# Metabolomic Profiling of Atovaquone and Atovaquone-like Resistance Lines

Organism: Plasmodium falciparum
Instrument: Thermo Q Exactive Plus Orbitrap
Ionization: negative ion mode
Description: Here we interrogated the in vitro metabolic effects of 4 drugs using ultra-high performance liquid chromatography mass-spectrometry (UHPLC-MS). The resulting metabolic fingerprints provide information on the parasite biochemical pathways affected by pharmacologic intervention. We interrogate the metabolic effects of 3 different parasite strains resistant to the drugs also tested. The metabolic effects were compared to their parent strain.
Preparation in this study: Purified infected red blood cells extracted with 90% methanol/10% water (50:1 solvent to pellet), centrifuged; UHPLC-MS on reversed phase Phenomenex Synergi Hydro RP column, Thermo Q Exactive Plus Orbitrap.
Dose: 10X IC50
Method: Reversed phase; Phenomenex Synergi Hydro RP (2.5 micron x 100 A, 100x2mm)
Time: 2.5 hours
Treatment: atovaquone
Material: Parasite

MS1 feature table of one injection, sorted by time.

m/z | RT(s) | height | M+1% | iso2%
201.025 | 27 | 3.1e5 | 13 | 13
283.028 | 27 | 9.7e4 | - | -
96.970 | 42 | 3.7e5 | - | -
359.015 | 46 | 3.8e5 | 10 | 13
187.010 | 46 | 3.8e5 | 5 | 14
229.057 | 46 | 2.8e5 | 6 | 14
379.004 | 46 | 2.7e5 | 23 | -
176.981 | 46 | 1.7e5 | 10 | 36
238.981 | 46 | 1.6e5 | 11 | 11
282.157 | 46 | 1.2e5 | - | -
258.940 | 46 | 1.2e5 | 23 | 19
331.969 | 46 | 1.2e5 | - | -
301.027 | 46 | 4.5e5 | 23 | 27
485.049 | 46 | 2.5e5 | 39 | 37
329.022 | 46 | 2.1e5 | 21 | 32
371.068 | 46 | 1.1e5 | 22 | 27
425.040 | 47 | 3.3e5 | 30 | 29
318.995 | 47 | 1.0e5 | - | -
284.029 | 47 | 3.5e5 | 30 | 13
202.029 | 47 | 3.4e5 | - | -
507.043 | 47 | 3.0e5 | 31 | 25
299.006 | 47 | 1.8e5 | - | -
269.013 | 47 | 1.3e5 | 10 | 12
400.998 | 47 | 9.5e4 | - | -
311.060 | 47 | 9.4e4 | - | -
589.046 | 48 | 1.5e5 | 38 | 29
173.104 | 48 | 9.6e4 | - | -
529.038 | 49 | 5.5e5 | 23 | 11
611.041 | 49 | 2.6e5 | 26 | 12
693.044 | 49 | 1.4e5 | 29 | 15
117.929 | 49 | 1.1e5 | - | -
627.015 | 50 | 1.3e5 | - | -
545.012 | 51 | 1.9e5 | - | -
140.999 | 52 | 1.6e5 | - | -
464.011 | 52 | 1.1e5 | 20 | -
709.018 | 52 | 9.8e4 | - | -
299.002 | 53 | 2.5e5 | - | -
121.030 | 56 | 1.7e5 | - | -
140.995 | 57 | 9.9e4 | - | -
140.999 | 57 | 2.2e5 | - | -
463.009 | 59 | 5.5e5 | - | -
381.006 | 59 | 4.3e5 | 14 | 23
141.028 | 60 | 2.4e5 | - | -
465.006 | 60 | 1.0e5 | - | -
141.000 | 61 | 2.7e5 | - | -
478.982 | 61 | 1.4e5 | - | -
560.986 | 61 | 9.1e4 | - | -
396.979 | 61 | 9.0e4 | - | -
764.028 | 63 | 9.0e4 | - | -
141.000 | 64 | 2.9e5 | - | -
140.986 | 64 | 9.9e4 | - | -
141.033 | 64 | 4.1e5 | - | -
141.046 | 64 | 1.6e5 | - | -
473.110 | 65 | 2.4e5 | 24 | -
772.014 | 65 | 1.6e5 | 33 | -
140.987 | 65 | 1.6e5 | - | -
455.013 | 65 | 1.2e5 | - | -
552.990 | 65 | 1.1e5 | - | -
518.949 | 65 | 9.7e4 | - | -
140.997 | 65 | 9.1e4 | - | -
797.042 | 66 | 5.2e5 | 24 | 8
391.108 | 66 | 3.7e5 | 19 | -
251.051 | 66 | 3.5e5 | - | -
571.088 | 66 | 1.6e5 | 17 | -
555.114 | 66 | 1.4e5 | 22 | -
739.000 | 66 | 1.3e5 | 53 | -
140.996 | 66 | 1.2e5 | - | -
599.957 | 66 | 1.1e5 | - | -
651.007 | 66 | 3.2e5 | 20 | -
407.081 | 66 | 1.8e5 | 18 | -
213.086 | 66 | 1.6e5 | - | -
778.935 | 66 | 1.6e5 | - | -
243.075 | 66 | 1.4e5 | - | -
787.988 | 66 | 1.2e5 | 37 | -
470.987 | 66 | 1.1e5 | - | -
497.060 | 66 | 1.0e5 | - | -
309.104 | 67 | 3.8e5 | 14 | -
434.948 | 67 | 3.2e5 | - | -
333.054 | 67 | 3.0e5 | 13 | -
209.004 | 67 | 2.2e5 | - | -
489.084 | 67 | 1.7e5 | 20 | -
696.931 | 67 | 1.6e5 | - | -
388.985 | 67 | 1.6e5 | 23 | -
513.034 | 67 | 1.3e5 | - | -
653.091 | 67 | 1.2e5 | - | -
352.945 | 67 | 1.2e5 | - | -
772.516 | 67 | 9.0e4 | - | -
723.026 | 67 | 8.9e4 | - | -
762.961 | 67 | 6.2e5 | 24 | 23
516.951 | 67 | 5.4e5 | 16 | -
747.990 | 67 | 3.5e5 | 63 | 21
291.007 | 67 | 3.5e5 | - | -
254.968 | 67 | 3.0e5 | - | -
373.011 | 67 | 2.5e5 | 9 | -
415.057 | 67 | 2.4e5 | - | -
780.001 | 67 | 1.8e5 | 49 | -
185.022 | 67 | 1.8e5 | - | -
600.952 | 67 | 1.6e5 | - | -
306.981 | 67 | 1.5e5 | - | -
637.117 | 67 | 1.4e5 | 25 | -
349.028 | 67 | 1.4e5 | - | -
325.078 | 67 | 1.3e5 | - | -
155.032 | 67 | 1.3e5 | - | -
431.031 | 67 | 1.2e5 | - | -
614.928 | 67 | 1.1e5 | - | -
595.037 | 67 | 1.1e5 | - | -
127.997 | 67 | 9.1e4 | - | -
528.045 | 68 | 1.9e5 | 18 | -
200.033 | 68 | 1.6e5 | - | -
250.166 | 68 | 1.4e5 | - | -
140.779 | 68 | 1.1e5 | - | -
430.068 | 68 | 4.1e5 | 15 | -
512.071 | 68 | 2.5e5 | 15 | -
364.039 | 68 | 2.4e5 | - | -
446.042 | 68 | 2.3e5 | - | -
318.068 | 68 | 2.0e5 | - | -
610.048 | 68 | 1.9e5 | 19 | -
131.083 | 68 | 1.6e5 | - | -
594.075 | 68 | 1.4e5 | - | -
282.036 | 68 | 1.1e5 | - | -
400.072 | 68 | 1.1e5 | - | -
692.052 | 68 | 1.1e5 | - | -
307.151 | 68 | 9.9e4 | - | -
708.026 | 68 | 9.9e4 | - | -
774.055 | 68 | 9.8e4 | - | -
676.078 | 68 | 9.7e4 | - | -
626.023 | 68 | 9.4e4 | - | -
348.065 | 69 | 5.5e5 | 11 | -
266.062 | 69 | 5.4e5 | 8 | -
255.107 | 69 | 4.4e5 | 11 | -
141.000 | 69 | 3.3e5 | - | -
337.111 | 69 | 2.1e5 | - | -
419.114 | 69 | 1.3e5 | - | -
336.186 | 70 | 2.1e5 | - | -
141.035 | 70 | 1.1e5 | - | -
299.006 | 70 | 1.0e5 | - | -
356.104 | 70 | 9.9e4 | - | -
242.151 | 70 | 8.9e4 | - | -
141.001 | 70 | 1.9e5 | - | -
217.003 | 70 | 1.4e5 | - | -
260.125 | 70 | 1.1e5 | - | -
350.045 | 71 | 2.2e5 | - | -
320.034 | 71 | 1.5e5 | - | -
432.047 | 71 | 1.2e5 | - | -
459.059 | 71 | 1.1e5 | - | -
156.028 | 72 | 6.6e5 | - | -
295.052 | 72 | 4.6e5 | 8 | -
268.041 | 72 | 3.6e5 | - | -
391.071 | 72 | 3.3e5 | - | -
368.229 | 72 | 2.9e5 | - | -
565.104 | 72 | 2.7e5 | - | -
193.065 | 72 | 2.5e5 | - | -
377.056 | 72 | 2.4e5 | - | -
581.078 | 72 | 1.8e5 | - | -
257.075 | 72 | 1.7e5 | - | -
238.031 | 72 | 1.4e5 | - | -
325.042 | 72 | 1.2e5 | - | -
473.074 | 72 | 1.2e5 | - | -
407.045 | 72 | 1.1e5 | - | -
252.046 | 72 | 1.1e5 | - | -
393.030 | 72 | 1.1e5 | - | -
647.107 | 72 | 1.0e5 | - | -
663.081 | 72 | 9.5e4 | - | -
202.012 | 72 | 9.2e4 | - | -
555.077 | 72 | 8.8e4 | - | -
170.043 | 73 | 6.5e5 | - | -
483.101 | 73 | 6.4e5 | 14 | -
417.072 | 73 | 3.4e5 | 15 | -
499.075 | 73 | 2.7e5 | - | -
243.038 | 73 | 2.5e5 | - | -
321.080 | 73 | 2.3e5 | - | -
242.076 | 73 | 1.5e5 | - | -
282.057 | 73 | 1.2e5 | - | -
473.130 | 73 | 1.1e5 | - | -
285.081 | 73 | 1.1e5 | - | -
267.096 | 73 | 1.0e5 | - | -
229.023 | 73 | 1.0e5 | - | -
569.149 | 73 | 1.0e5 | - | -
88.040 | 73 | 6.3e5 | - | -
127.051 | 73 | 5.2e5 | - | -
299.097 | 73 | 5.1e5 | - | -
313.113 | 73 | 4.0e5 | - | -
116.928 | 73 | 3.8e5 | - | -
214.049 | 73 | 3.4e5 | - | -
121.029 | 73 | 3.3e5 | - | -
348.121 | 73 | 3.3e5 | - | -
334.105 | 73 | 3.2e5 | - | -
579.175 | 73 | 3.1e5 | 20 | -
316.117 | 73 | 2.9e5 | - | -
258.070 | 73 | 2.8e5 | - | -
487.145 | 73 | 2.5e5 | 14 | -
254.088 | 73 | 2.4e5 | - | -
231.060 | 73 | 2.3e5 | - | -
245.075 | 73 | 2.2e5 | - | -
215.065 | 73 | 1.6e5 | - | -
661.178 | 73 | 1.6e5 | - | -
89.024 | 73 | 1.5e5 | - | -
95.025 | 73 | 1.4e5 | - | -
217.119 | 73 | 1.4e5 | - | -
256.091 | 73 | 1.4e5 | - | -
269.088 | 73 | 1.4e5 | - | -
212.054 | 73 | 1.4e5 | - | -
161.057 | 73 | 1.3e5 | - | -
595.149 | 73 | 1.2e5 | - | -
407.101 | 73 | 1.0e5 | - | -
380.090 | 73 | 9.6e4 | - | -
203.104 | 73 | 8.9e4 | - | -
327.141 | 74 | 6.6e5 | - | -
286.114 | 74 | 6.0e5 | - | -
311.110 | 74 | 5.1e5 | - | -
757.253 | 74 | 3.6e5 | 36 | -
205.083 | 74 | 3.2e5 | - | -
114.020 | 74 | 3.0e5 | - | -
268.104 | 74 | 3.0e5 | - | -
228.099 | 74 | 2.9e5 | 14 | -
313.125 | 74 | 2.2e5 | - | -
291.131 | 74 | 2.2e5 | - | -
146.059 | 74 | 2.0e5 | - | -
665.223 | 74 | 2.0e5 | - | -
189.088 | 74 | 1.6e5 | - | -
421.116 | 74 | 1.6e5 | - | -
277.115 | 74 | 1.4e5 | - | -
232.094 | 74 | 1.3e5 | - | -
415.183 | 74 | 1.3e5 | - | -
307.115 | 74 | 1.1e5 | - | -
773.226 | 74 | 1.0e5 | - | -
333.079 | 74 | 3.1e5 | - | -
392.161 | 74 | 2.4e5 | - | -
342.134 | 74 | 1.7e5 | - | -
219.099 | 74 | 1.2e5 | - | -
365.156 | 74 | 1.0e5 | - | -
127.051 | 75 | 5.0e5 | - | -
413.171 | 75 | 2.7e5 | - | -
128.035 | 75 | 2.6e5 | - | -
507.186 | 75 | 2.3e5 | 19 | -
443.182 | 75 | 2.0e5 | - | -
367.172 | 75 | 1.5e5 | - | -
545.213 | 75 | 1.4e5 | - | -
653.282 | 75 | 1.3e5 | - | -
93.971 | 75 | 1.3e5 | - | -
384.158 | 75 | 1.2e5 | - | -
466.197 | 75 | 1.2e5 | - | -
470.192 | 75 | 1.2e5 | - | -
397.182 | 75 | 1.1e5 | - | -
479.181 | 75 | 9.4e4 | - | -
368.150 | 75 | 2.1e5 | - | -
237.613 | 75 | 1.3e5 | - | -
240.084 | 75 | 1.2e5 | - | -
494.194 | 76 | 1.9e5 | - | -
356.150 | 76 | 1.1e5 | - | -
136.006 | 76 | 9.2e4 | - | -
237.026 | 77 | 2.4e5 | - | -
453.202 | 77 | 1.9e5 | 28 | -
237.039 | 77 | 1.1e5 | - | -
236.988 | 77 | 1.0e5 | - | -
236.572 | 77 | 1.9e5 | - | -
237.139 | 77 | 1.5e5 | - | -
237.166 | 77 | 1.4e5 | - | -
182.075 | 78 | 3.5e5 | - | -
241.093 | 78 | 3.3e5 | - | -
477.176 | 78 | 3.0e5 | - | -
337.017 | 78 | 2.2e5 | - | -
113.024 | 78 | 1.6e5 | - | -
237.028 | 78 | 1.5e5 | - | -
114.056 | 78 | 1.4e5 | - | -
237.144 | 78 | 9.7e4 | - | -
237.127 | 78 | 5.5e5 | - | -
237.136 | 78 | 3.6e5 | - | -
237.044 | 78 | 3.1e5 | - | -
161.045 | 78 | 2.2e5 | - | -
422.170 | 78 | 1.8e5 | - | -
389.160 | 78 | 1.1e5 | - | -
559.229 | 78 | 9.7e4 | - | -
119.035 | 79 | 2.5e5 | - | -
89.024 | 79 | 2.5e5 | - | -
237.156 | 79 | 2.4e5 | - | -
96.970 | 79 | 1.2e5 | - | -
93.971 | 79 | 9.0e4 | - | -
237.051 | 79 | 1.5e5 | - | -
164.039 | 79 | 1.4e5 | - | -
237.167 | 79 | 1.1e5 | - | -
447.165 | 80 | 1.4e5 | - | -
101.024 | 80 | 1.2e5 | - | -
143.035 | 80 | 1.1e5 | - | -
217.048 | 80 | 1.0e5 | - | -
600.221 | 80 | 9.6e4 | 32 | -
566.226 | 80 | 8.9e4 | - | -
320.075 | 81 | 4.3e5 | 10 | -
328.128 | 81 | 3.8e5 | 13 | -
89.024 | 81 | 2.2e5 | - | -
301.117 | 81 | 1.5e5 | - | -
274.141 | 81 | 1.3e5 | - | -
321.130 | 81 | 1.0e5 | - | -
620.234 | 81 | 9.5e4 | - | -
680.238 | 81 | 1.2e5 | 26 | -
450.168 | 81 | 1.1e5 | - | -
373.128 | 81 | 8.9e4 | - | -
519.129 | 82 | 8.8e4 | - | -
400.092 | 82 | 3.3e5 | - | -
422.153 | 82 | 3.2e5 | - | -
223.082 | 82 | 3.2e5 | - | -
237.055 | 82 | 2.7e5 | - | -
458.181 | 82 | 2.2e5 | 18 | -
322.091 | 82 | 2.1e5 | - | -
422.143 | 82 | 1.8e5 | - | -
799.275 | 82 | 1.6e5 | - | -
149.045 | 82 | 1.2e5 | - | -
314.112 | 82 | 1.1e5 | - | -
237.047 | 82 | 9.9e4 | - | -
603.223 | 83 | 5.8e5 | 22 | -
387.144 | 83 | 5.1e5 | 17 | -
297.122 | 83 | 4.2e5 | 9 | -
286.081 | 83 | 2.7e5 | - | -
744.243 | 83 | 2.3e5 | 23 | -
146.065 | 83 | 2.0e5 | - | -
142.016 | 83 | 1.9e5 | - | -
122.985 | 83 | 1.5e5 | - | -
243.076 | 83 | 1.3e5 | - | -
702.196 | 83 | 1.0e5 | 40 | -
141.009 | 83 | 8.9e4 | - | -
583.158 | 83 | 1.4e5 | 38 | -
400.176 | 83 | 1.2e5 | 20 | -
786.290 | 83 | 1.2e5 | 37 | -
482.229 | 83 | 9.4e4 | 20 | -
353.088 | 85 | 1.2e5 | - | -
689.210 | 85 | 9.3e4 | 42 | -
506.144 | 85 | 4.4e5 | 39 | 6
244.130 | 85 | 4.4e5 | 12 | -
464.097 | 85 | 3.9e5 | 9 | -
170.022 | 85 | 3.8e5 | - | -
228.064 | 85 | 3.3e5 | - | -
104.035 | 85 | 2.7e5 | - | -
203.104 | 85 | 2.2e5 | - | -
502.160 | 85 | 2.0e5 | - | -
154.027 | 85 | 1.9e5 | - | -
191.073 | 85 | 1.9e5 | - | -
608.212 | 85 | 1.9e5 | 21 | -
270.111 | 85 | 1.7e5 | - | -
230.115 | 85 | 1.3e5 | - | -
647.163 | 85 | 1.1e5 | - | -
196.059 | 85 | 1.1e5 | - | -
303.013 | 86 | 1.9e5 | - | -
373.165 | 86 | 4.6e5 | 16 | -
486.079 | 86 | 9.0e4 | - | -
250.129 | 87 | 1.9e5 | - | -
254.124 | 87 | 8.9e4 | - | -
154.062 | 88 | 2.0e5 | - | -
278.124 | 88 | 1.2e5 | 16 | -
405.081 | 88 | 3.1e5 | - | -
191.073 | 88 | 3.0e5 | 7 | -
237.989 | 88 | 1.5e5 | - | -
145.098 | 88 | 1.3e5 | - | -
173.093 | 88 | 9.9e4 | - | -
280.035 | 88 | 8.8e4 | - | -
276.085 | 89 | 1.0e5 | - | -
406.086 | 90 | 1.1e5 | - | -
401.097 | 90 | 9.1e4 | - | -
304.018 | 91 | 1.3e5 | - | -
598.249 | 91 | 1.1e5 | 26 | -
497.186 | 91 | 1.0e5 | 22 | -
209.067 | 92 | 3.0e5 | 7 | -
316.151 | 92 | 1.7e5 | 13 | -
304.080 | 92 | 1.3e5 | 15 | -
199.038 | 92 | 1.1e5 | - | -
526.172 | 92 | 1.5e5 | 19 | -
283.105 | 93 | 2.1e5 | 11 | -
229.083 | 93 | 1.6e5 | - | -
180.088 | 94 | 5.4e5 | - | -
279.073 | 94 | 3.7e5 | - | -
381.141 | 94 | 1.8e5 | - | -
298.151 | 94 | 1.6e5 | 15 | -
214.049 | 94 | 3.3e5 | 9 | 7
376.152 | 94 | 3.3e5 | 18 | -
296.135 | 94 | 2.1e5 | 11 | -
271.106 | 94 | 1.3e5 | - | -
276.109 | 94 | 1.2e5 | - | -
212.060 | 95 | 3.2e5 | 6 | -
402.199 | 95 | 2.4e5 | 16 | -
310.151 | 95 | 2.0e5 | 12 | -
274.061 | 95 | 1.7e5 | 12 | -
337.136 | 95 | 1.4e5 | - | -
184.059 | 95 | 1.2e5 | - | -
193.072 | 95 | 1.2e5 | - | -
208.119 | 95 | 1.0e5 | - | -
211.001 | 97 | 6.1e5 | 6 | -
271.022 | 97 | 3.9e5 | 10 | -
282.156 | 97 | 1.9e5 | 13 | -
393.071 | 97 | 1.4e5 | 14 | -
267.132 | 98 | 3.2e5 | 11 | -
311.138 | 100 | 4.0e5 | 14 | -
279.132 | 100 | 3.3e5 | 12 | -
226.049 | 100 | 2.4e5 | 10 | -
224.060 | 100 | 2.0e5 | 9 | -
286.061 | 100 | 1.6e5 | 9 | -
388.153 | 100 | 1.4e5 | 15 | -
291.073 | 100 | 1.4e5 | - | -
160.061 | 100 | 1.2e5 | - | -
393.141 | 100 | 8.8e4 | 17 | -
292.078 | 101 | 3.4e5 | 9 | -
196.059 | 101 | 9.5e4 | - | -
